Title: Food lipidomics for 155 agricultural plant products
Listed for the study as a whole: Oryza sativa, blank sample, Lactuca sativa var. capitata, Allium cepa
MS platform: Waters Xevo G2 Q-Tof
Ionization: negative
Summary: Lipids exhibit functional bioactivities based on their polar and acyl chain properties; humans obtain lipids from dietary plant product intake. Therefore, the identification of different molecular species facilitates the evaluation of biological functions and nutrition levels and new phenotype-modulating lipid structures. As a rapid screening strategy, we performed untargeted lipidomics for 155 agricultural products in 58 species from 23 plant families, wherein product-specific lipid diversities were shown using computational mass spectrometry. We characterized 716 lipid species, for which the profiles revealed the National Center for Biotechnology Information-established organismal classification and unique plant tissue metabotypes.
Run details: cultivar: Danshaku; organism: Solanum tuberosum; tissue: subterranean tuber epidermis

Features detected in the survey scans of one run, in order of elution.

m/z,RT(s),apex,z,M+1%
156.894,490,1.1e2,-,-
693.447,490,5.2e2,-,-
158.977,490,4.5e2,-,-
142.878,490,2.2e2,-,-
197.806,490,2.4e2,-,-
324.711,490,2.0e2,-,-
699.496,490,1.6e2,-,-
320.714,490,4.1e2,-,-
148.053,491,1.2e2,-,-
997.822,491,1.2e2,-,-
985.793,491,4.2e2,-,-
243.900,491,4.1e2,-,-
124.051,491,2.4e2,-,-
320.724,491,2.3e2,-,-
195.816,491,2.2e2,-,-
219.845,492,3.8e2,-,-
691.439,493,1.6e2,-,-
973.758,493,3.2e2,1,51
261.893,493,1.6e2,-,-
109.043,493,3.1e2,-,-
142.884,493,2.8e2,-,-
670.464,493,1.2e2,-,-
985.816,494,3.2e2,-,-
139.003,494,2.2e2,-,-
150.064,494,1.6e2,-,-
243.900,494,2.3e2,-,-
187.940,494,2.6e2,-,-
130.043,494,1.6e2,-,-
224.903,494,1.4e2,-,-
197.806,494,4.0e2,-,-
669.455,494,2.2e2,-,-
195.806,494,2.0e2,-,-
756.429,494,1.4e2,-,-
696.475,495,2.6e2,-,-
160.841,495,1.2e2,-,-
670.466,495,1.6e2,-,-
144.881,495,3.4e2,-,-
693.463,495,3.2e2,-,-
138.021,495,2.0e2,-,-
973.760,495,1.9e2,-,-
697.482,496,3.3e2,-,-
221.840,496,3.0e2,-,-
672.480,496,2.2e2,-,-
134.039,496,1.9e2,-,-
695.455,496,3.6e2,-,-
756.444,496,1.7e2,-,-
694.449,496,3.4e2,-,-
243.903,496,3.0e2,-,-
199.806,497,3.1e2,-,-
159.976,497,2.6e2,-,-
146.969,497,3.6e2,-,-
324.715,497,1.9e2,-,-
693.452,498,3.2e2,-,-
148.051,498,2.6e2,-,-
485.287,498,1.7e2,-,-
180.864,498,1.3e2,-,-
142.879,498,2.0e2,-,-
137.006,499,1.9e2,-,-
136.048,499,1.7e2,-,-
106.041,499,1.6e2,-,-
137.039,499,1.7e2,-,-
288.756,499,1.8e2,-,-
187.942,499,3.0e2,-,-
159.978,500,1.2e2,-,-
221.845,501,3.1e2,-,-
195.816,501,2.7e2,-,-
324.706,502,2.2e2,-,-
148.051,502,1.6e2,-,-
138.021,502,1.2e2,-,-
697.486,503,3.7e2,-,-
162.840,503,3.0e2,-,-
320.717,503,4.3e2,-,-
121.042,503,1.8e2,-,-
293.179,503,1.1e2,-,-
669.447,503,4.1e2,-,-
146.967,503,2.8e2,-,-
139.008,503,1.6e2,-,-
197.808,503,4.9e2,-,-
243.901,503,2.1e2,-,-
671.464,504,4.8e2,-,-
199.804,504,1.6e2,-,-
124.054,504,1.2e2,-,-
318.713,504,1.1e2,-,-
219.847,504,4.2e2,-,-
195.816,504,2.8e2,-,-
182.841,504,1.5e2,-,-
322.716,505,5.6e2,-,-
144.882,505,3.9e2,-,-
107.024,505,2.3e2,-,-
756.453,505,1.9e2,-,-
101.931,505,1.5e2,-,-
299.204,505,4.9e2,-,-
695.461,505,3.5e2,-,-
672.471,505,2.1e2,-,-
162.893,505,1.1e2,-,-
691.434,506,1.3e2,-,-
144.925,506,1.2e2,-,-
219.843,506,2.6e2,-,-
694.448,506,3.0e2,-,-
319.227,506,1.6e2,-,-
